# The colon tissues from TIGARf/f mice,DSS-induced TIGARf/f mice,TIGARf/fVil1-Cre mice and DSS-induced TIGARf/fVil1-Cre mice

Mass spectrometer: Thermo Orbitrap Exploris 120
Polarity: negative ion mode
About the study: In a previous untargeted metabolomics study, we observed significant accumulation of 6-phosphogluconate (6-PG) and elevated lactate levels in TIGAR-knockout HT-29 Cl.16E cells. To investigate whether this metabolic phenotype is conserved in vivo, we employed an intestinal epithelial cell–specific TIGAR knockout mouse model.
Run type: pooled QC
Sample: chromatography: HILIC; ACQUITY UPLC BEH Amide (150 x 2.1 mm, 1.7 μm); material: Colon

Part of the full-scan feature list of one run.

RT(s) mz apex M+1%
419 89.0244 4.9e5 -
419 71.0138 3.3e5 -
419 145.0508 3.2e5 -
419 620.3098 2.8e5 80
419 305.0231 2.6e5 -
419 359.1190 2.2e5 -
419 97.0295 2.2e5 -
419 225.0617 1.9e5 -
419 129.0194 1.8e5 -
419 115.0037 1.7e5 -
419 284.0989 1.7e5 -
419 72.9931 1.6e5 -
419 83.0139 1.5e5 -
420 186.0384 2.0e5 -
420 203.0872 2.1e5 -
420 93.0207 2.0e5 -
420 404.1042 2.7e5 -
421 119.9470 1.7e5 -
421 201.9969 1.8e5 -
422 200.0329 2.6e5 -
423 131.0463 3.2e5 -
423 143.9915 3.0e5 -
424 104.0353 4.2e5 -
424 216.0238 1.4e5 -
424 73.0295 5.0e5 -
424 200.0564 2.1e5 9
424 115.0037 2.0e5 -
425 331.0719 2.3e5 -
425 498.3545 1.8e5 27
425 296.0517 1.2e6 9
425 533.0896 2.6e5 17
425 398.1232 2.6e5 20
425 378.0543 2.5e5 13
425 467.0599 1.9e5 18
425 272.0074 1.7e5 -
425 615.0926 1.5e5 22
425 451.0862 1.2e6 12
425 140.0119 6.1e5 -
425 540.1701 4.8e5 22
425 89.0244 4.6e5 -
425 152.9959 4.1e5 -
425 688.1241 3.4e5 22
425 119.0170 3.3e5 10
425 429.1042 3.2e5 15
425 666.1423 2.2e5 -
425 78.9592 1.9e5 -
425 425.1229 1.9e5 19
425 536.0641 1.7e5 21
425 325.1141 7.8e5 14
425 85.0043 6.8e5 -
425 361.0902 3.6e5 13
425 542.0689 2.1e5 16
425 460.0578 1.5e5 14
426 87.0451 1.3e5 -
426 131.0350 4.1e5 5
426 116.9286 3.2e5 -
426 83.0251 2.0e5 -
427 131.0826 4.1e5 7
427 174.0884 3.3e5 6
430 305.0231 2.1e5 -
430 188.0565 4.4e5 8
430 89.0244 3.8e5 -
430 172.9579 2.2e5 -
431 299.0062 1.5e5 -
432 83.0251 1.6e5 -
433 594.0620 3.0e5 19
433 154.9474 2.0e5 -
433 143.9915 3.9e5 -
434 143.9915 3.8e5 3
434 119.9470 1.9e5 -
434 83.0251 1.6e5 -
435 114.0197 5.6e5 4
435 130.0510 5.5e5 5
435 88.0404 5.5e5 3
435 115.0037 2.9e5 -
435 318.0766 8.9e5 12
435 116.9286 3.4e5 -
435 78.9590 2.5e5 -
435 156.0303 2.2e5 7
435 278.0258 1.7e5 -
435 340.0578 1.5e5 -
437 119.9470 1.8e5 -
438 332.0341 1.4e5 -
438 134.8947 5.0e5 -
438 110.9853 2.1e5 -
438 173.0091 1.1e6 -
438 88.0404 2.4e5 -
438 422.0404 1.5e5 -
438 784.1499 1.5e5 -
439 288.1201 7.1e5 10
439 111.0088 6.2e5 -
439 147.0299 3.1e5 -
439 74.0247 2.0e5 -
439 103.0037 5.3e5 -
439 261.0728 4.9e5 -
439 735.0700 3.4e5 30
439 293.0991 2.1e5 -
439 169.0312 1.6e5 -
439 201.9813 1.6e5 -
439 302.0023 1.5e5 -
439 116.0353 1.4e5 -
439 353.0373 1.1e6 12
439 528.0799 1.0e6 20
439 331.0558 9.3e5 14
439 231.0622 8.0e5 7
439 245.9711 7.6e5 10
439 544.0540 7.2e5 19
439 219.0510 6.9e5 12
439 78.9590 5.9e5 -
439 147.0430 5.1e5 -
439 135.0299 5.0e5 -
439 550.0618 4.3e5 17
439 163.0249 4.0e5 -
439 165.9602 3.5e5 -
439 719.0967 3.4e5 32
439 239.0343 2.7e5 -
439 331.0455 2.3e5 -
439 184.0018 2.2e5 -
439 184.9707 1.9e5 -
439 87.0088 1.9e5 -
439 274.0681 1.5e5 -
439 376.0218 1.4e5 -
440 98.0247 1.0e6 -
440 202.0788 8.5e5 12
440 100.9336 7.3e5 -
440 103.0594 6.6e5 11
440 697.1149 3.3e5 28
440 244.0139 3.2e5 -
440 506.0989 3.2e5 -
440 560.0276 2.1e5 -
440 228.0490 2.0e5 -
440 203.0870 2.0e5 -
440 280.0203 1.8e5 -
440 757.0524 1.4e5 -
440 493.0189 1.4e5 -
440 100.0404 1.4e5 -
440 662.0547 1.4e5 -
440 89.0244 5.2e5 -
440 566.0356 3.0e5 -
440 522.0666 2.5e5 25
440 93.0207 2.4e5 -
440 729.0595 1.7e5 -
440 390.9922 1.7e5 -
440 375.0182 1.1e6 -
440 713.0870 3.6e5 20
440 227.9606 2.3e5 -
440 85.0043 8.3e5 -
440 83.0251 2.1e5 -
440 641.0905 1.9e5 -
440 73.0295 1.9e5 -
440 751.0413 1.7e5 -
440 165.0193 1.6e5 -
441 101.0244 3.4e5 -
441 243.0621 2.6e5 -
441 253.0054 3.4e5 -
441 444.0220 2.9e5 -
441 629.0308 1.4e5 25
441 459.9959 2.4e5 -
441 396.2176 1.7e5 -
441 213.0128 1.6e5 -
441 398.1233 1.4e5 -
441 613.0574 1.4e5 -
442 244.1302 1.6e5 -
442 250.0309 5.3e5 -
442 266.0048 1.6e5 -
443 119.0170 2.9e5 -
443 241.0119 1.6e5 -
443 332.0341 1.5e5 -
445 101.0244 2.1e5 -
446 119.9470 1.8e5 -
446 305.0231 1.4e5 -
446 143.9915 3.1e5 -
446 88.0404 1.7e5 -
449 236.0152 4.5e5 -
449 309.0316 2.0e5 11
450 88.0404 1.1e6 3
450 217.0079 9.0e5 5
450 287.0497 6.5e5 9
450 101.0244 5.6e5 -
450 331.0136 2.9e5 10
450 258.0731 1.6e5 -
450 115.0037 4.8e5 -
450 129.0194 1.6e5 -
450 120.0316 3.0e5 -
450 154.0121 2.4e5 5
450 238.9896 1.5e5 -
450 71.0139 1.6e5 -
451 160.0615 5.0e5 7
451 239.1150 2.9e5 12
451 486.0442 1.5e5 15
451 468.0324 1.5e5 -
451 198.0173 2.0e5 -
452 112.0517 1.5e5 -
453 318.0183 1.5e5 -
454 225.0993 1.6e5 10
454 88.0404 7.3e5 -
454 101.0244 3.7e5 -
456 119.9470 1.6e5 -
457 88.0403 5.4e5 -
457 258.0385 1.3e5 -
457 307.1148 1.7e5 13
457 428.0586 1.3e5 -
458 112.0517 1.4e5 -
459 119.9470 1.7e5 -
459 386.0329 6.3e5 9
459 88.0404 4.2e5 -
460 377.1131 1.7e5 14
461 119.9470 1.6e5 -
463 88.0404 3.0e5 -
464 78.9590 2.6e5 -
465 429.0579 2.0e5 15
465 143.9915 3.2e5 -
465 356.1457 3.0e5 16
466 115.0037 6.5e5 -
466 78.9590 2.7e5 -
467 119.0170 3.6e5 -
467 713.0334 1.6e5 29
467 710.0593 3.3e5 21
467 650.0379 2.8e5 19
467 398.1233 2.5e5 20
467 732.0414 2.2e5 26
467 71.0139 1.7e5 -
467 112.0517 1.5e5 -
467 628.5577 1.4e5 -
467 302.5336 8.4e5 6
467 323.0286 4.5e5 10
467 644.0310 4.3e5 20
467 120.0316 3.4e5 -
467 78.9591 3.2e5 -
467 111.0200 2.1e5 -
467 136.8917 1.8e5 -
467 494.0471 1.5e5 18
467 303.0353 1.5e5 36
467 101.0244 7.4e5 7
467 115.0037 7.1e5 -
467 73.5673 2.0e5 -
467 219.0511 1.8e5 10
467 96.9696 1.7e5 -
468 89.0244 3.9e5 -
468 645.0788 2.7e5 49
468 684.0836 4.1e5 27
468 83.0251 1.9e5 -
468 562.0358 1.4e5 23
468 274.1045 1.4e5 16
468 744.1050 4.7e5 28
468 747.0793 1.8e5 34
469 361.0661 2.9e5 13
470 119.9470 1.4e5 -
470 85.0043 7.4e5 -
472 622.0668 1.4e5 22
472 119.9470 1.5e5 -
473 603.0747 3.3e5 20
473 535.0372 2.6e5 19
473 112.0517 1.4e5 -
474 621.0851 5.7e5 11
474 78.9591 3.2e5 -
475 101.0244 1.2e6 -
475 487.0999 9.8e5 17
475 547.1211 5.9e5 20
475 428.0262 3.7e5 12
475 569.1033 2.0e5 16
475 563.1235 1.7e5 -
475 635.1220 1.6e5 26
475 116.9286 8.9e5 -
475 236.9879 8.2e5 -
475 115.0037 8.2e5 5
475 219.0510 4.2e5 8
475 111.0088 2.3e5 -
475 235.9916 2.1e5 -
475 134.8947 7.9e5 -
475 171.0064 5.1e5 -
475 357.0059 5.0e5 11
475 89.0244 4.0e5 -
475 136.8917 2.6e5 -
475 135.0299 2.5e5 -
475 290.9677 2.3e5 -
475 585.0675 2.0e5 -
475 94.9806 1.8e5 -
475 158.9391 1.8e5 -
475 300.0490 1.8e5 -
475 565.0918 1.8e5 -
475 138.9802 1.7e5 -
475 98.9559 8.6e5 -
475 216.9094 8.6e5 -
475 196.8949 5.3e5 -
475 88.9880 4.3e5 -
475 272.8832 4.3e5 -
475 270.9316 4.1e5 11
475 196.8856 4.0e5 -
475 156.9269 2.8e5 -
475 288.9497 2.8e5 -
475 312.8556 2.6e5 -
475 176.9336 2.6e5 -
475 420.9956 2.5e5 -
475 238.9056 2.5e5 -
475 288.8879 2.2e5 14
475 175.9370 2.0e5 -
475 210.9106 1.9e5 -
475 253.9143 1.8e5 -
475 309.8560 1.8e5 -
475 330.9968 1.7e5 -
475 97.9595 1.6e5 -
475 306.8569 1.6e5 -
475 238.8915 1.5e5 -
475 98.9644 1.5e5 -
475 336.8589 1.5e5 -
475 444.0226 1.5e5 -
475 207.9921 1.4e5 -
475 276.8473 1.4e5 -
476 116.9286 9.3e5 -
476 195.9058 6.3e5 7
476 236.9530 2.8e5 -
476 200.9451 2.8e5 8
476 260.8733 2.8e5 -
476 314.9653 2.1e5 -
476 192.9114 2.1e5 -
476 310.8548 2.0e5 -
476 163.0248 1.8e5 -
476 196.9035 1.8e5 -
476 240.8709 1.7e5 -
476 112.0517 1.5e5 -
476 279.0350 1.5e5 -
476 178.8842 1.5e5 -
476 200.9499 1.5e5 -
476 156.9598 2.2e5 -
476 282.9483 1.7e5 -
476 115.0037 8.5e5 -
476 120.0316 3.3e5 -
477 143.9915 3.4e5 -
478 119.9470 1.5e5 -
478 143.9915 3.3e5 -
479 347.0393 2.6e5 -
480 587.0297 1.1e6 18
480 555.0648 3.5e5 17
480 677.1126 3.1e5 27
480 467.0347 2.0e5 11
480 669.0329 2.0e5 23
480 603.0037 1.9e5 17
480 691.0150 1.4e5 22
480 116.9286 4.1e5 -
480 398.1233 1.6e5 19
480 609.0122 1.4e5 16
481 610.1401 1.4e5 23
481 628.1507 2.2e5 17
481 119.9470 1.5e5 -
483 101.0244 1.1e6 -
483 115.0037 8.7e5 -
483 317.0991 4.6e5 16
483 219.0510 3.4e5 8
483 111.0088 1.7e5 -
483 236.9879 1.4e5 -
483 73.0295 1.4e5 -
483 421.0639 8.4e5 9
483 192.0180 6.5e5 5
483 120.9809 6.5e5 -
483 443.0461 4.8e5 9
483 89.0244 3.9e5 -
483 88.9880 3.7e5 -
483 654.0820 3.3e5 17
483 351.9688 3.2e5 -
483 189.0517 3.0e5 8
483 632.0998 2.3e5 16
483 83.0251 1.8e5 -
483 865.1179 1.5e5 20
483 247.9841 1.4e5 -
483 887.1000 1.4e5 22
484 232.0105 1.2e6 5
484 243.0275 1.1e6 8
484 289.9949 3.1e5 -
484 311.9769 2.9e5 -
484 676.0640 2.9e5 15
484 71.0139 2.3e5 -
484 487.0102 1.8e5 13
484 88.0404 1.8e5 -
484 465.0284 1.4e5 -
484 253.9925 1.6e5 -
484 314.0135 1.5e5 -
484 112.0517 2.5e5 -
485 116.9285 3.1e5 -
485 93.0207 2.0e5 -
485 566.1232 9.4e5 24
485 335.9956 1.4e5 -
486 83.0251 1.9e5 -
486 588.1051 1.4e5 -
487 85.0043 8.8e5 2
487 562.0482 2.2e5 20
488 580.0586 4.0e5 11
488 629.1348 2.6e5 21
489 588.0747 2.8e5 20
489 116.9286 3.6e5 -
489 271.0572 1.8e5 -
490 101.0244 3.5e5 -
490 354.0607 2.3e5 10
492 101.0244 2.6e5 -
495 89.0244 3.2e5 -
495 231.1350 2.7e5 12
497 143.9915 3.2e5 -
497 119.9470 1.6e5 -
499 116.9286 3.3e5 -
499 83.0251 1.7e5 -
